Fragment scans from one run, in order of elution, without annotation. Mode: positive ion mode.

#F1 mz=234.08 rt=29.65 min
234.077[999]|144.994[807]|128.954[659]|112.074[175]|
205.123[98]|149.060[48]|57.071[42]|163.195[41]

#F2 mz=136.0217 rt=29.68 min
136.022[999]|62.983[34]|85.068[26]|85.061[21]

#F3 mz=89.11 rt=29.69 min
70.066[999]|72.082[868]|72.045[751]|71.070[96]

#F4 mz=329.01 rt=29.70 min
98.985[999]|174.992[240]|176.990[119]|252.998[98]|
251.001[45]|227.178[24]|54.057[16]

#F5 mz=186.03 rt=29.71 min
163.019[999]|181.029[993]|88.022[646]|83.086[83]|
130.939[51]|139.019[31]|144.065[25]|105.049[25]|
68.910[18]

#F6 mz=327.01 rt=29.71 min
98.985[999]|174.993[512]|251.000[151]|268.134[19]|
128.954[19]|70.885[17]

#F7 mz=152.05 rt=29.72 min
152.048[999]|59.074[216]|58.066[169]|93.071[10]|
149.850[9]|59.958[8]|67.001[7]

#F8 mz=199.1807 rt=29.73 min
74.097[999]|199.182[657]|100.076[276]|111.118[142]|
69.071[130]|175.987[113]|157.975[26]|72.045[23]|
95.061[21]|117.103[20]|131.996[19]|122.906[13]|
55.056[13]|61.092[11]

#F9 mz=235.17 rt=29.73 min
235.170[999]|128.954[354]|144.994[75]|179.107[37]|
112.074[19]|88.022[18]|182.991[17]|67.929[16]|
79.095[16]|87.943[15]|62.887[14]

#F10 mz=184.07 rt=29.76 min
86.097[999]|125.000[515]|112.082[92]|167.185[91]|
56.943[91]|90.000[88]

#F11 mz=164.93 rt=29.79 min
164.931[999]|142.036[599]|119.020[273]|160.046[139]|
62.983[94]|124.041[36]

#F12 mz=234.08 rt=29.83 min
234.077[999]|144.993[810]|128.954[702]|112.074[183]|
149.060[99]|88.022[85]|205.122[84]|150.064[64]|
212.870[55]|50.964[47]|116.974[45]

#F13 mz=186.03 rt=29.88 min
163.019[999]|181.029[963]|88.022[579]|83.086[85]|
130.939[79]|128.954[48]|139.019[32]|105.049[28]|
138.055[22]|79.949[20]|141.020[19]

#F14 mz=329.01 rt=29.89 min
98.985[999]|174.993[323]|176.990[150]|252.998[95]|
251.000[31]|326.214[21]|111.917[19]

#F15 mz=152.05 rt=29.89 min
152.048[999]|59.074[174]|58.066[158]|89.060[13]|
98.886[10]|135.991[9]|64.934[8]|90.911[8]

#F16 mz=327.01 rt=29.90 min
98.985[999]|174.993[439]|251.002[148]|128.954[40]|
110.083[20]

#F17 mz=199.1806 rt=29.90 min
74.097[999]|199.182[724]|100.076[346]|111.118[190]|
175.986[148]|69.071[99]|157.976[60]|116.973[31]|
83.086[26]|95.061[25]|72.046[20]|131.996[19]|
117.103[18]|156.049[16]

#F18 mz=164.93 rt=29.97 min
164.931[999]|142.036[877]|119.020[292]|160.046[165]|
62.983[90]|137.029[53]|109.102[45]|122.971[44]

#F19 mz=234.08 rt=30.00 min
234.077[999]|144.994[877]|128.954[835]|112.074[305]|
88.023[89]|205.123[88]|149.060[74]|132.147[47]

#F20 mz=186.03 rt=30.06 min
181.029[999]|163.019[917]|88.022[543]|83.087[44]|
139.019[44]|128.954[34]|130.939[28]|121.008[27]|
109.959[22]|90.953[19]|91.002[16]

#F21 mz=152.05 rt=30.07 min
152.048[999]|59.074[201]|58.066[137]|89.061[9]|
107.981[8]

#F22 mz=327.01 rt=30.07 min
98.985[999]|174.993[489]|251.000[155]|239.895[26]|
266.190[25]|208.869[22]|103.138[22]|55.025[17]

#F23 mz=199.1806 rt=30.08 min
74.097[999]|199.182[713]|100.076[312]|111.118[184]|
175.986[159]|69.071[150]|157.975[57]|83.087[38]|
72.045[30]|95.061[29]|116.972[25]|154.134[21]|
131.996[18]|103.849[17]

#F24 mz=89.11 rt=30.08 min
70.066[999]|72.082[726]|72.045[695]|71.069[123]

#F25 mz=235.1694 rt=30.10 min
235.170[999]|128.954[332]|179.108[54]|144.994[44]|
57.071[40]|213.169[27]

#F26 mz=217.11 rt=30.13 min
217.107[999]|173.081[619]|155.071[566]|111.045[205]|
129.055[71]|89.061[70]|130.020[45]|113.119[45]

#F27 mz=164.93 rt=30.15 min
142.035[999]|164.931[986]|119.019[290]|160.046[188]|
62.983[91]

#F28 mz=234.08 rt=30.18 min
234.077[999]|144.994[778]|128.954[682]|88.022[116]|
112.074[115]|149.060[80]|205.123[74]|145.185[54]|
64.985[40]

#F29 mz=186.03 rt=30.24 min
181.029[999]|163.019[888]|88.022[547]|83.086[79]|
130.939[38]|128.954[32]|139.019[27]|142.069[26]|
168.066[23]|114.962[20]|145.008[20]|55.055[17]

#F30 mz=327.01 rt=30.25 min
98.985[999]|174.993[480]|251.001[153]|303.905[29]|
128.955[27]|71.916[24]|266.827[22]|259.900[20]|
207.089[19]|114.134[18]

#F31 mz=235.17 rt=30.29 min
235.170[999]|128.954[258]|144.993[119]|179.106[27]|
57.071[18]

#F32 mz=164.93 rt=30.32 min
164.931[999]|142.035[765]|119.020[317]|62.983[102]|
160.046[78]|137.030[53]

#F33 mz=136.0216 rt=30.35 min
136.022[999]|62.982[28]|115.864[25]|96.981[24]|
59.005[19]|57.021[18]

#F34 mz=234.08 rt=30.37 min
234.077[999]|144.993[782]|128.954[588]|112.074[151]|
205.123[74]|88.022[62]|149.060[57]|179.108[44]|
206.934[40]|69.087[37]|66.924[33]

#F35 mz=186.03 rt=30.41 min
163.019[999]|181.029[970]|88.022[519]|83.086[100]|
130.939[27]|142.069[23]|128.954[21]|57.071[19]|
178.010[18]|105.049[18]|172.045[18]

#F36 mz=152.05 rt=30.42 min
152.048[999]|59.074[188]|58.066[122]

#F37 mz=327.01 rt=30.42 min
98.985[999]|174.993[418]|251.001[173]|244.931[24]|
317.389[21]|302.856[19]|175.068[18]|236.046[18]|
79.078[16]

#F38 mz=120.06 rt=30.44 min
120.056[999]|65.040[36]|61.998[29]|92.050[27]|
70.895[22]

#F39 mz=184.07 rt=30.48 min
86.097[999]|125.000[447]|60.082[134]|169.974[104]|
126.161[77]|56.058[76]|81.954[76]

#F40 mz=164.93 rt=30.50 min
142.035[999]|164.931[988]|119.019[305]|160.046[180]|
62.983[84]|96.943[49]|159.148[44]|137.030[44]|
56.925[35]

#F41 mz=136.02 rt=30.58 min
136.022[999]|73.066[43]|62.983[35]|71.983[24]

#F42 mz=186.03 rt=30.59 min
163.019[999]|181.029[983]|88.022[500]|83.087[79]|
139.019[34]|128.954[29]|130.939[24]|121.008[21]|
142.069[20]|134.058[17]|51.924[14]|57.071[13]

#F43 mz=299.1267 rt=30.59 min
187.001[999]|130.939[448]|243.065[165]|153.013[64]|
68.896[35]|83.006[34]|90.064[31]|63.007[30]

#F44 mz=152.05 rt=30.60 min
152.048[999]|59.074[185]|58.066[142]|134.061[10]|
138.930[9]|63.051[8]

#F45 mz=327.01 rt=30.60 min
98.985[999]|174.993[423]|251.002[146]|108.022[18]|
60.093[16]

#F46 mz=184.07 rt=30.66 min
184.074[999]|86.097[198]|125.000[105]|60.082[44]|
59.040[19]|60.002[16]

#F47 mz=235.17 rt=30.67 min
235.170[999]|128.954[333]|144.993[73]|179.107[40]|
112.075[22]|149.052[18]

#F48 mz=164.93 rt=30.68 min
164.931[999]|142.035[740]|119.020[359]|160.046[99]|
62.983[82]|90.894[45]|101.009[41]|64.943[34]

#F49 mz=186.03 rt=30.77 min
181.029[999]|163.019[983]|88.022[510]|83.086[86]|
142.069[35]|139.019[31]|130.939[29]|145.009[29]|
148.054[17]

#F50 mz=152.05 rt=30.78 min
152.048[999]|59.074[195]|58.066[128]

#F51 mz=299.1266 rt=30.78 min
187.002[999]|130.939[431]|243.065[169]|153.014[41]|
68.060[32]|67.981[32]|137.973[31]|52.975[27]

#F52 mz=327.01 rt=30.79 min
98.985[999]|174.993[518]|251.001[159]|55.986[18]

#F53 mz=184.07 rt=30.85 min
86.097[999]|125.000[615]|60.082[171]|138.104[101]|
177.130[87]|91.058[78]|56.065[77]

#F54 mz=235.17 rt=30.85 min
235.170[999]|128.954[286]|144.993[98]|179.108[32]|
112.074[23]|91.958[19]|104.008[16]

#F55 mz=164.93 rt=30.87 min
142.035[999]|164.931[974]|119.020[369]|137.030[110]|
62.983[87]|160.046[80]|124.025[77]|119.087[61]|
143.037[58]

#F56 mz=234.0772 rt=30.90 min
144.993[999]|128.954[701]|234.077[697]|112.074[361]|
149.060[104]|88.022[60]|124.132[53]

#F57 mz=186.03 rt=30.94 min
181.029[999]|163.019[963]|88.022[564]|130.939[74]|
139.019[36]|83.087[32]|128.954[28]|176.112[19]|
158.841[19]|97.967[18]|134.114[17]|179.208[16]

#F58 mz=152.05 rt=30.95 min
152.048[999]|59.074[221]|58.066[145]|102.931[11]|
61.938[7]

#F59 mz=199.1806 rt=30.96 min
74.097[999]|199.181[720]|100.076[359]|175.986[180]|
69.071[178]|111.117[150]|83.086[35]|157.975[27]|
131.996[27]|154.134[26]|75.101[21]|95.061[14]|
96.906[14]|56.994[12]

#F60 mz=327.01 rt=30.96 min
98.985[999]|174.993[500]|251.000[155]|128.954[30]|
263.727[26]|227.181[25]|136.928[23]|211.166[22]|
94.114[20]

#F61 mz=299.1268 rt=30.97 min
187.002[999]|130.939[557]|243.065[151]|57.071[54]|
153.014[50]|150.958[43]|212.889[40]|267.838[39]|
219.894[36]|234.966[34]

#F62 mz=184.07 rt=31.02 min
184.074[999]|86.097[242]|125.000[114]|60.082[78]|
80.898[18]

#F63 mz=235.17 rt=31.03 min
235.170[999]|128.954[174]|144.993[97]|179.107[63]|
57.071[20]|112.074[14]|71.090[13]

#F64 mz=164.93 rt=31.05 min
164.931[999]|142.035[917]|119.019[353]|62.983[97]|
160.046[74]|137.030[51]|90.057[48]|129.069[46]|
67.905[42]|110.980[41]

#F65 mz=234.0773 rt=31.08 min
144.994[999]|234.077[842]|128.954[513]|112.074[279]|
149.061[144]|205.123[114]|205.202[70]|88.023[69]

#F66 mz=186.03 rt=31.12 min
163.019[999]|181.029[879]|88.022[473]|139.018[55]|
128.954[30]|130.939[29]|83.086[26]|121.008[18]|
93.005[15]|97.088[15]|56.949[12]

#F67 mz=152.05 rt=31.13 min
152.048[999]|59.074[207]|58.066[133]|89.060[10]|
107.086[10]|123.866[9]|108.063[9]

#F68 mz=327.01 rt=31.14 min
98.985[999]|174.993[439]|251.001[181]|116.996[29]|
251.156[25]|300.680[24]|327.008[23]|128.954[23]|
63.965[18]

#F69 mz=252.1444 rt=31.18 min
252.145[999]|98.985[460]|104.108[392]|132.102[40]|
174.993[33]|130.999[16]|202.812[16]|59.050[14]|
58.976[12]

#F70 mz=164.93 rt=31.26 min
142.035[999]|164.931[996]|119.020[242]|62.983[200]|
160.046[93]|124.025[69]|152.132[62]|102.068[60]|
143.035[50]|76.004[46]

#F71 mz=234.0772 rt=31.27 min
144.994[999]|234.078[743]|128.954[598]|112.074[343]|
149.060[97]|147.132[68]|121.055[64]|136.969[62]|
96.859[58]

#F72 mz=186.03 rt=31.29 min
181.029[999]|163.019[932]|88.022[570]|83.086[69]|
139.019[43]|128.954[30]|121.009[25]|130.940[23]|
138.055[17]|57.071[16]|113.932[16]|73.055[14]

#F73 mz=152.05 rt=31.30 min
152.048[999]|59.074[190]|58.066[147]|100.114[7]|
76.883[7]

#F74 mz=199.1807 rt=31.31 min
74.097[999]|199.182[696]|100.076[340]|175.986[180]|
111.118[168]|69.071[158]|157.976[39]|83.087[21]|
97.081[17]|95.061[15]|75.101[15]

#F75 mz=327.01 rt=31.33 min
98.985[999]|174.993[470]|251.001[150]

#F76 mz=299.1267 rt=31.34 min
187.002[999]|130.939[458]|243.065[208]|153.015[62]|
73.082[32]

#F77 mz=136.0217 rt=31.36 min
136.022[999]|101.815[32]|62.983[30]|91.463[26]|
52.472[20]|53.222[20]

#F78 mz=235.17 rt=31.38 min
235.170[999]|128.954[262]|144.994[146]|179.107[33]|
112.074[21]|209.915[17]|69.918[16]|53.924[12]

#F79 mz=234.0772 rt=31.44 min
234.077[999]|144.993[992]|128.955[531]|112.074[307]|
147.053[63]|88.023[61]|155.898[60]|97.880[54]

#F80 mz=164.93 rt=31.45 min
142.036[999]|164.931[953]|119.019[321]|160.046[205]|
62.983[79]|137.030[57]|141.998[55]|87.120[44]

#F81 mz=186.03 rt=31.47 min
181.029[999]|163.019[988]|88.022[425]|130.939[34]|
83.086[33]|128.954[27]|139.018[25]|142.068[20]|
95.081[16]|171.182[16]

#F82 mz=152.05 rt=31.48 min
152.048[999]|59.074[204]|58.066[130]

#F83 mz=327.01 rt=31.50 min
98.985[999]|174.992[494]|251.000[142]|66.077[20]|
251.159[19]|90.103[18]|81.960[17]|72.102[17]|
51.066[16]

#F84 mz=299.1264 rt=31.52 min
187.001[999]|130.939[474]|243.065[151]|153.014[66]|
57.071[52]|75.903[43]|279.892[42]|98.933[35]|
85.023[32]

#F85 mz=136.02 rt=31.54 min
136.022[999]|97.149[30]|92.232[30]|51.092[21]

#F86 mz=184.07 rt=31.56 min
184.074[999]|86.097[220]|125.000[104]|60.082[64]|
77.048[15]

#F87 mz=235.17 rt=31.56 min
235.170[999]|128.954[258]|144.993[146]|179.107[39]|
73.940[15]

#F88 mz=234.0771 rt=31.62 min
144.994[999]|234.077[882]|128.954[437]|112.074[288]|
149.060[77]

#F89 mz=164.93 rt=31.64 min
164.931[999]|142.035[837]|119.020[245]|160.046[199]|
62.983[192]|137.030[74]|101.009[49]

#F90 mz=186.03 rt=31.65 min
181.029[999]|163.019[940]|88.022[448]|139.018[51]|
83.086[32]|130.938[22]|128.954[21]|142.069[15]|
87.122[14]|110.955[14]|53.924[14]|109.081[13]|
69.035[12]|69.084[11]

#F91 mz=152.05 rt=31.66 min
152.048[999]|59.074[169]|58.066[136]|89.060[11]|
52.038[7]

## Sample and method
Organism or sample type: Geodermatophilaceae_bacterium
Instrument: Q Exactive
Preparation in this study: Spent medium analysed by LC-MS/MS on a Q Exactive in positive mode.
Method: Q Exactive, positive mode, LC-MS/MS
Treatment: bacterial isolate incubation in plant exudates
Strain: URHA0031
Material: spent medium
Title: Avena isolates exudates uptake
